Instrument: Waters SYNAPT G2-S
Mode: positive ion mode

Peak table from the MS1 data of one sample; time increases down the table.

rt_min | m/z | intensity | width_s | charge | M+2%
9.72 | 207.132 | 4.4e2 | 21 | - | -
9.72 | 263.162 | 3.4e2 | 12 | - | -
9.72 | 367.268 | 3.3e2 | 17 | - | -
9.72 | 275.089 | 1.9e2 | 6 | - | -
9.72 | 242.890 | 1.2e2 | 8 | - | -
9.73 | 119.042 | 4.5e2 | 5 | - | -
9.73 | 109.094 | 3.7e2 | 19 | - | -
9.73 | 491.296 | 3.6e2 | 6 | - | -
9.73 | 171.095 | 3.4e2 | 6 | - | -
9.73 | 211.126 | 3.4e2 | 7 | - | -
9.73 | 461.182 | 2.9e2 | 13 | - | -
9.73 | 175.071 | 2.7e2 | 7 | - | -
9.73 | 483.165 | 2.3e2 | 11 | - | -
9.73 | 161.007 | 2.1e2 | 13 | - | -
9.73 | 91.022 | 1.3e2 | 10 | - | -
9.75 | 203.103 | 2.6e2 | 28 | - | -
9.75 | 235.129 | 2.6e2 | 6 | - | -
9.75 | 93.062 | 2.3e2 | 12 | - | -
9.75 | 137.090 | 1.6e2 | 6 | - | -
9.77 | 241.881 | 3.8e2 | 14 | - | -
9.77 | 179.102 | 2.8e2 | 14 | - | -
9.77 | 253.139 | 2.8e2 | 7 | - | -
9.77 | 89.933 | 2.5e2 | 48 | - | -
9.77 | 191.102 | 2.3e2 | 15 | - | -
9.77 | 143.975 | 2.2e2 | 20 | - | -
9.77 | 96.965 | 1.6e2 | 9 | - | -
9.78 | 173.128 | 2.4e2 | 30 | - | -
9.78 | 293.174 | 1.5e2 | 11 | - | -
9.80 | 271.151 | 3.2e2 | 9 | - | -
9.80 | 351.262 | 2.7e2 | 16 | - | -
9.80 | 155.064 | 2.5e2 | 26 | - | -
9.80 | 163.106 | 2.3e2 | 24 | - | -
9.80 | 299.160 | 2.3e2 | 10 | - | -
9.80 | 158.956 | 2.2e2 | 12 | - | -
9.80 | 277.084 | 2.0e2 | 10 | - | -
9.80 | 135.111 | 2.0e2 | 44 | - | -
9.80 | 172.128 | 1.7e2 | 21 | - | -
9.81 | 124.951 | 3.5e2 | 11 | - | -
9.81 | 232.887 | 2.6e2 | 11 | - | -
9.81 | 199.145 | 2.1e2 | 11 | - | -
9.81 | 183.115 | 1.8e2 | 5 | - | -
9.81 | 114.085 | 1.4e2 | 12 | - | -
9.84 | 100.503 | 3.8e2 | 14 | - | -
9.84 | 429.249 | 3.3e2 | 70 | - | -
9.84 | 229.066 | 3.1e2 | 12 | - | -
9.84 | 251.124 | 3.1e2 | 11 | - | -
9.84 | 91.047 | 2.2e2 | 11 | - | -
9.84 | 398.172 | 2.2e2 | 27 | - | -
9.84 | 383.263 | 2.1e2 | 14 | - | -
9.84 | 187.001 | 2.0e2 | 11 | - | -
9.84 | 140.063 | 1.9e2 | 7 | - | -
9.84 | 123.085 | 1.6e2 | 10 | - | -
9.84 | 159.076 | 1.2e2 | 10 | - | -
9.90 | 213.885 | 3.4e2 | 18 | - | -
9.90 | 219.051 | 3.1e2 | 26 | - | -
9.90 | 261.184 | 2.5e2 | 13 | - | -
9.90 | 261.129 | 1.9e2 | 8 | - | -
9.90 | 140.986 | 1.7e2 | 16 | - | -
9.90 | 83.041 | 1.5e2 | 12 | - | -
9.91 | 413.274 | 4.9e2 | 53 | - | -
9.91 | 267.195 | 4.1e2 | 8 | - | -
9.91 | 207.170 | 3.6e2 | 7 | - | -
9.91 | 114.964 | 3.2e2 | 23 | - | -
9.91 | 163.142 | 2.3e2 | 11 | - | -
9.91 | 131.944 | 2.0e2 | 18 | - | -
9.93 | 241.883 | 4.4e2 | 19 | - | -
9.93 | 189.159 | 3.8e2 | 12 | - | -
9.93 | 114.961 | 3.3e2 | 14 | - | -
9.93 | 95.079 | 3.0e2 | 12 | - | -
9.93 | 145.095 | 2.6e2 | 27 | - | -
9.93 | 157.076 | 2.6e2 | 13 | - | -
9.93 | 429.244 | 2.5e2 | 22 | - | -
9.93 | 78.991 | 2.4e2 | 26 | - | -
9.93 | 315.178 | 2.2e2 | 27 | - | -
9.93 | 449.155 | 1.9e2 | 11 | - | -
9.93 | 192.944 | 1.8e2 | 22 | - | -
9.96 | 149.054 | 2.6e2 | 50 | - | -
9.96 | 295.189 | 2.6e2 | 8 | - | -
9.96 | 145.948 | 2.1e2 | 12 | - | -
9.96 | 161.127 | 1.9e2 | 35 | - | -
9.96 | 77.031 | 1.8e2 | 15 | - | -
9.97 | 197.912 | 3.7e2 | 6 | - | -
9.97 | 195.136 | 2.9e2 | 7 | - | -
9.97 | 217.119 | 2.4e2 | 19 | - | -
9.97 | 97.955 | 2.0e2 | 17 | - | -
9.97 | 115.973 | 2.0e2 | 25 | - | -
9.97 | 277.142 | 1.7e2 | 12 | - | -
9.97 | 223.986 | 1.4e2 | 12 | - | -
9.97 | 274.166 | 1.2e2 | 7 | - | -
10.00 | 315.215 | 4.8e2 | 5 | - | -
10.00 | 142.960 | 2.0e2 | 26 | - | -
10.00 | 174.123 | 1.9e2 | 11 | - | -
10.00 | 251.164 | 1.8e2 | 23 | - | -
10.00 | 195.132 | 1.7e2 | 10 | - | -
10.00 | 242.885 | 1.6e2 | 9 | - | -
10.00 | 225.147 | 5.0e2 | 17 | - | -
10.00 | 209.150 | 4.0e2 | 13 | - | -
10.00 | 279.155 | 2.6e2 | 15 | - | -
10.00 | 339.347 | 1.8e2 | 10 | - | -
10.00 | 309.184 | 1.7e2 | 35 | - | -
